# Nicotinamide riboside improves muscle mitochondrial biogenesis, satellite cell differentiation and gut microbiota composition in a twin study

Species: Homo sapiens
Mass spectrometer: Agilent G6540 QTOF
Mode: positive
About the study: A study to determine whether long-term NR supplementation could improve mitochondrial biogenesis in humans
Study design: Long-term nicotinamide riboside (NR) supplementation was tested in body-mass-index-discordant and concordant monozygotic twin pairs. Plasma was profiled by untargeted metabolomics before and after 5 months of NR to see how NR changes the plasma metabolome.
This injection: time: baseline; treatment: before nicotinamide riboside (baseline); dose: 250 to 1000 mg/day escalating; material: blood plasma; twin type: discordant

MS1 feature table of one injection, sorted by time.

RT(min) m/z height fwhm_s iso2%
6.95 351.331 5.0e2 11 -
6.95 322.284 4.9e2 11 -
6.95 333.298 4.6e2 5 -
6.96 239.082 5.1e2 6 -
6.96 556.021 4.7e2 6 -
6.96 497.424 4.6e2 20 -
6.97 130.086 3.8e2 6 -
6.98 200.041 1.2e3 4 -
6.98 534.042 1.0e3 4 -
6.98 502.086 9.3e2 4 -
6.98 387.046 6.4e2 6 -
6.98 349.094 6.1e2 4 -
6.98 364.057 4.8e2 4 -
6.98 501.079 4.1e2 6 -
6.99 365.066 1.0e3 4 -
6.99 524.067 7.7e2 4 -
6.99 157.170 6.3e2 6 -
6.99 155.081 3.8e2 5 -
7.00 111.055 6.9e2 4 -
7.00 523.062 3.8e2 5 -
7.01 223.217 4.6e2 9 -
7.02 256.001 6.3e2 6 -
7.02 272.233 5.0e2 10 -
7.02 217.997 4.8e2 6 -
7.02 114.091 4.7e2 7 -
7.03 227.175 8.5e2 4 -
7.03 226.158 6.0e2 3 -
7.03 437.342 4.2e2 10 -
7.03 123.055 3.8e2 5 -
7.04 147.076 4.4e2 9 -
7.06 208.133 6.5e2 6 -
7.06 126.104 5.7e2 2 -
7.06 171.149 4.4e2 8 -
7.07 199.129 7.3e2 7 -
7.07 675.674 4.4e2 12 -
7.08 615.485 4.0e2 45 -
7.10 186.981 5.0e2 13 -
7.10 437.350 4.9e2 4 -
7.11 227.174 6.8e2 15 -
7.11 453.397 5.0e2 20 -
7.11 428.385 4.0e2 10 -
7.12 225.132 7.5e2 12 -
7.12 141.066 3.8e2 13 -
7.13 483.408 7.9e2 6 -
7.13 184.986 7.9e2 15 -
7.13 311.313 5.5e2 4 -
7.13 340.353 4.8e2 12 -
7.14 349.231 1.2e3 2 -
7.14 116.071 1.0e3 4 -
7.14 437.343 6.2e2 5 -
7.14 521.127 5.5e2 4 -
7.14 226.160 4.7e2 4 -
7.14 226.179 4.4e2 10 -
7.14 272.235 4.0e2 6 -
7.15 197.101 2.2e3 3 -
7.15 130.098 7.6e2 2 -
7.16 114.092 4.9e2 6 -
7.16 325.201 4.8e2 20 -
7.16 266.222 4.5e2 18 -
7.16 628.497 4.0e2 20 -
7.18 600.466 6.5e2 10 -
7.19 413.270 3.8e2 9 -
7.20 364.337 6.3e2 7 -
7.20 172.956 3.9e2 6 -
7.21 614.483 8.4e2 6 -
7.21 333.299 5.1e2 6 -
7.21 312.325 4.0e2 31 -
7.22 316.322 5.7e2 11 -
7.22 234.999 5.0e2 4 -
7.22 114.055 5.0e2 20 -
7.24 368.999 5.4e2 7 -
7.24 675.678 4.6e2 5 -
7.25 428.336 5.2e2 23 -
7.26 358.367 5.7e2 23 -
7.26 377.328 4.7e2 4 -
7.28 129.102 1.0e3 6 -
7.28 237.234 7.0e2 15 -
7.28 527.434 5.4e2 43 -
7.28 377.324 5.2e2 9 -
7.28 571.461 4.4e2 23 -
7.29 84.080 1.7e3 2 -
7.29 347.139 1.7e3 3 -
7.29 145.985 5.8e2 6 -
7.29 169.095 5.7e2 5 -
7.29 469.392 3.8e2 5 -
7.30 165.112 5.5e2 21 -
7.30 195.185 4.6e2 23 -
7.30 237.010 3.9e2 4 -
7.30 184.144 3.9e2 12 -
7.31 114.065 4.8e2 10 -
7.31 139.049 4.0e2 7 -
7.32 439.384 5.5e2 4 -
7.33 149.022 5.9e2 6 -
7.33 497.423 4.2e2 24 -
7.34 70.065 1.2e3 2 -
7.35 322.287 6.2e2 16 -
7.35 233.023 5.0e2 4 -
7.35 364.342 4.9e2 6 -
7.36 382.376 8.3e2 5 -
7.36 336.324 6.1e2 7 -
7.36 384.405 4.0e2 7 -
7.37 141.958 1.5e3 16 -
7.37 367.991 3.9e2 5 -
7.39 346.010 6.8e2 15 -
7.39 664.450 5.4e2 4 -
7.39 226.181 4.7e2 14 -
7.39 131.929 3.8e2 10 -
7.40 145.983 4.2e2 7 -
7.41 64.016 1.1e3 53 -
7.41 658.508 4.9e2 82 -
7.42 272.234 5.8e2 6 -
7.42 145.076 5.7e2 16 -
7.43 182.985 2.0e3 14 -
7.43 364.339 6.3e2 6 -
7.43 316.320 6.1e2 9 -
7.44 90.935 5.4e2 3 -
7.44 425.366 4.4e2 13 -
7.45 139.123 1.0e3 4 -
7.45 157.170 5.2e2 34 -
7.45 308.293 5.1e2 13 -
7.46 276.121 1.2e3 2 -
7.46 675.674 5.0e2 5 -
7.46 114.056 4.9e2 7 -
7.46 377.323 4.2e2 7 -
7.46 368.998 3.9e2 9 -
7.47 156.114 4.7e2 7 -
7.48 513.418 4.1e2 10 -
7.50 266.223 4.4e2 8 -
7.51 679.512 5.7e2 4 -
7.51 615.484 3.9e2 5 -
7.52 109.076 8.2e2 20 -
7.52 172.956 8.0e2 14 -
7.52 336.320 5.6e2 17 -
7.52 243.289 5.2e2 13 -
7.52 150.112 4.3e2 6 -
7.52 439.386 4.0e2 7 -
7.53 123.085 1.1e3 20 -
7.54 181.988 7.1e2 3 -
7.54 600.468 5.5e2 19 -
7.54 234.998 3.8e2 12 -
7.55 227.175 7.5e2 16 -
7.55 357.009 7.4e2 3 -
7.55 103.050 5.0e2 15 -
7.56 355.011 1.3e3 3 -
7.56 384.403 5.6e2 18 -
7.56 140.961 5.0e2 5 -
7.56 584.465 4.2e2 5 -
7.56 364.337 4.0e2 6 -
7.58 512.412 7.3e2 13 -
7.59 351.328 6.9e2 9 -
7.59 337.969 6.8e2 2 -
7.59 114.055 4.9e2 9 -
7.60 110.009 2.2e3 5 -
7.60 223.989 1.3e3 4 -
7.60 197.990 1.0e3 4 -
7.60 112.006 8.1e2 2 -
7.60 285.970 6.8e2 2 -
7.60 182.963 5.0e2 6 -
7.60 157.134 3.9e2 3 -
7.61 350.016 1.3e3 4 -
7.61 239.016 1.1e3 4 -
7.61 111.011 5.6e2 5 -
7.61 266.224 3.8e2 4 -
7.62 395.354 6.8e2 9 -
7.62 142.097 5.8e2 23 -
7.62 600.473 4.0e2 4 -
7.64 307.004 4.2e2 4 -
7.65 308.293 6.6e2 8 -
7.65 212.144 6.0e2 18 -
7.65 628.495 4.2e2 10 -
7.65 199.134 3.9e2 3 -
7.66 242.224 4.2e2 9 -
7.67 364.342 5.7e2 10 -
7.67 325.199 4.5e2 10 -
7.67 279.157 4.1e2 5 -
7.68 145.076 4.6e2 10 -
7.68 372.995 3.9e2 3 -
7.69 371.000 1.2e3 3 -
7.69 364.337 5.7e2 4 -
7.69 312.328 5.0e2 7 -
7.69 600.467 4.6e2 9 -
7.70 156.077 7.5e2 4 -
7.70 333.300 4.7e2 5 -
7.70 226.178 4.4e2 13 -
7.71 237.231 7.3e2 13 -
7.71 111.055 6.0e2 7 -
7.71 162.113 4.1e2 6 -
7.71 199.139 4.0e2 7 -
7.71 538.539 3.9e2 20 -
7.72 708.506 5.6e2 25 -
7.72 123.055 5.4e2 16 -
7.72 469.389 3.8e2 4 -
7.72 419.318 3.8e2 5 -
7.72 251.184 3.8e2 9 -
7.73 143.118 5.3e2 26 -
7.73 103.049 4.5e2 4 -
7.74 394.164 7.0e2 7 -
7.74 142.099 5.1e2 10 -
7.75 124.039 4.0e2 5 -
7.76 90.935 4.2e2 13 -
7.77 182.985 1.2e3 17 -
7.77 156.078 4.5e2 4 -
7.77 377.328 4.1e2 14 -
7.78 244.191 1.2e3 16 -
7.78 340.353 4.6e2 6 -
7.79 347.017 5.4e2 20 -
7.80 123.085 7.4e2 9 -
7.80 316.320 4.5e2 17 -
7.80 395.357 4.4e2 13 -
7.81 527.434 5.1e2 54 -
7.81 644.494 4.6e2 10 -
7.81 393.289 3.8e2 11 -
7.82 156.076 6.2e2 14 -
7.82 147.056 5.5e2 8 -
7.82 311.313 4.6e2 20 -
7.82 166.122 4.5e2 4 -
7.83 312.363 7.5e2 17 -
7.83 184.985 4.7e2 17 -
7.84 512.416 8.0e2 54 -
7.84 322.288 4.9e2 6 -
7.84 196.148 4.1e2 5 -
7.85 436.341 1.4e3 58 -
7.85 413.267 5.1e2 10 -
7.85 165.111 4.9e2 40 -
7.86 565.566 5.5e2 40 -
7.86 384.404 4.9e2 6 -
7.86 322.284 4.4e2 22 -
7.86 333.299 4.1e2 13 -
7.87 272.233 5.2e2 14 -
7.87 600.467 4.8e2 21 -
7.88 708.513 4.4e2 3 -
7.90 167.013 7.7e2 7 -
7.90 172.956 5.1e2 8 -
7.90 199.130 4.2e2 3 -
7.91 157.133 5.7e2 13 -
7.91 428.338 4.9e2 25 -
7.91 924.008 4.3e2 6 -
7.92 225.131 6.0e2 20 -
7.92 226.180 5.5e2 10 -
7.92 243.287 4.4e2 13 -
7.92 59.060 3.8e2 13 -
7.93 383.399 1.5e3 55 -
7.93 312.363 7.6e2 4 -
7.93 708.507 6.7e2 12 -
7.94 366.910 1.4e3 2 -
7.94 263.087 1.3e3 3 -
7.94 142.938 1.2e3 6 -
7.94 122.054 1.0e3 16 -
7.94 381.877 9.0e2 2 -
7.94 284.916 8.6e2 2 -
7.94 502.830 6.6e2 2 -
7.94 470.881 5.5e2 2 -
7.94 239.148 4.4e2 14 -
7.95 308.915 1.5e3 4 -
7.95 382.880 1.4e3 4 -
7.95 105.953 1.1e3 19 -
7.95 675.677 8.5e2 4 -
7.95 195.185 6.2e2 24 -
7.95 262.887 5.6e2 5 -
7.95 243.135 4.8e2 3 -
7.95 212.139 4.4e2 5 -
7.95 195.148 4.0e2 21 -
7.95 475.837 3.8e2 2 -
7.95 276.965 3.8e2 4 -
7.96 308.294 5.8e2 15 -
7.96 147.076 4.6e2 8 -
7.96 146.080 4.1e2 16 -
7.97 313.873 5.9e2 9 -
7.97 235.094 5.6e2 3 -
7.97 137.072 4.5e2 10 -
7.97 120.956 4.3e2 4 -
7.97 571.459 3.8e2 14 -
7.98 325.198 6.2e2 9 -
7.98 313.869 5.8e2 7 -
7.98 145.984 5.7e2 7 -
7.99 276.196 1.4e3 20 -
7.99 234.947 9.2e2 7 -
7.99 336.322 6.5e2 23 -
7.99 212.144 6.5e2 7 -
7.99 90.936 6.1e2 7 -
7.99 145.076 5.6e2 12 -
8.00 218.976 7.0e2 6 -
8.00 229.199 6.0e2 13 -
8.00 167.012 6.0e2 6 -
8.00 358.370 4.9e2 4 -
8.00 148.112 3.9e2 9 -
8.01 196.146 5.0e2 4 -
8.01 369.382 4.1e2 14 -
8.01 139.050 3.9e2 10 -
8.02 663.454 1.6e3 32 -
8.03 394.164 8.2e2 15 -
8.05 346.008 5.8e2 9 -
8.06 168.123 6.1e2 26 -
8.06 358.093 4.7e2 11 -
8.07 393.290 5.2e2 10 -
8.07 211.086 5.0e2 15 -
8.07 172.956 3.9e2 7 -
8.08 182.985 1.1e3 8 -
8.08 227.176 7.5e2 15 -
8.08 237.233 6.6e2 20 -
8.08 312.360 5.5e2 5 -
8.08 615.488 5.0e2 4 -
8.09 141.959 8.5e2 9 -
8.09 266.223 4.3e2 9 -
8.09 584.473 4.0e2 17 -
8.10 157.132 4.7e2 6 -
8.11 218.979 9.0e2 6 -
8.11 199.130 7.9e2 14 -
8.11 377.324 4.2e2 6 -
8.12 323.932 1.3e3 10 -
8.12 193.975 9.2e2 2 -
8.13 364.342 5.5e2 15 -
8.14 318.876 2.1e3 6 -
8.14 385.902 1.9e3 4 -
8.14 448.835 1.9e3 5 -
8.14 344.876 1.5e3 6 -
8.14 422.835 6.9e2 4 -
8.15 359.904 1.6e3 7 -
8.15 474.835 1.4e3 4 -
8.15 578.790 1.0e3 4 -
8.15 682.751 5.7e2 4 -
8.15 413.265 5.2e2 10 -
8.15 140.917 5.1e2 4 -
8.15 171.005 4.6e2 6 -
8.15 708.748 4.5e2 2 -
8.15 188.919 4.3e2 3 -
8.15 259.938 4.3e2 6 -
8.15 296.971 4.2e2 5 -
8.15 325.201 3.9e2 11 -
8.15 568.764 3.9e2 3 -
8.15 156.112 3.8e2 8 -
8.16 64.016 1.5e3 15 -
8.16 84.959 1.4e3 6 -
8.16 282.905 1.1e3 13 -
8.16 427.888 7.9e2 4 -
8.16 516.823 7.6e2 5 -
8.16 542.817 6.2e2 5 -
8.16 556.438 5.4e2 6 -
8.16 364.957 4.9e2 15 -
8.16 177.951 4.1e2 4 -
8.17 307.912 8.0e2 8 -
8.17 386.864 7.8e2 12 -
8.17 245.913 5.3e2 4 -
8.17 212.143 4.8e2 6 -
8.17 464.805 4.5e2 4 -
8.17 334.850 4.1e2 5 -
8.17 438.805 3.8e2 7 -
8.18 279.159 6.7e2 6 -
8.18 243.287 5.7e2 18 -
8.20 600.467 4.6e2 24 -
8.22 114.092 3.8e2 6 -
8.23 142.097 6.8e2 12 -
8.23 271.916 5.5e2 15 -
8.23 211.004 4.0e2 6 -
8.24 311.312 4.0e2 5 -
8.25 123.055 5.1e2 18 -
8.26 384.400 5.3e2 8 -
8.27 377.325 5.9e2 4 -
8.27 157.170 4.4e2 6 -
8.28 439.381 5.2e2 55 -
8.28 105.042 4.6e2 6 -
8.29 104.070 9.7e2 12 -
8.29 336.320 6.0e2 18 -
8.29 226.180 4.3e2 3 -
8.29 239.149 3.9e2 5 -
8.30 235.001 1.3e3 18 -
8.30 322.285 6.8e2 10 -
8.30 540.447 5.6e2 49 -
8.30 350.891 4.4e2 20 -
8.31 177.957 9.1e2 6 -
8.31 218.980 7.8e2 13 -
8.31 468.391 7.2e2 18 -
8.32 227.174 7.7e2 16 -
8.33 483.408 4.5e2 14 -
8.34 203.064 4.4e2 21 -
8.34 223.116 4.1e2 4 -
8.36 664.457 7.9e2 13 -
8.36 166.122 3.8e2 7 -
8.37 225.132 6.3e2 16 -
8.37 114.055 4.5e2 9 -
8.38 584.472 4.5e2 43 -
8.39 137.071 4.8e2 5 -
8.40 378.981 1.4e3 4 -
8.40 503.958 1.1e3 3 -
8.40 384.399 5.7e2 5 -
8.40 462.933 4.9e2 3 -
8.40 393.292 4.7e2 10 -
8.40 279.158 4.4e2 9 -
8.40 151.035 3.9e2 13 -
8.41 350.325 7.4e2 12 -
8.42 251.185 7.0e2 4 -
8.42 136.930 4.6e2 10 -
8.45 261.960 4.1e2 10 -
8.46 152.947 8.3e2 21 -
8.46 226.181 5.2e2 4 -
8.47 168.123 6.6e2 48 -
8.47 316.321 4.6e2 26 -
8.48 325.203 4.5e2 9 -
8.49 468.384 6.2e2 5 -
8.49 112.039 5.0e2 9 -
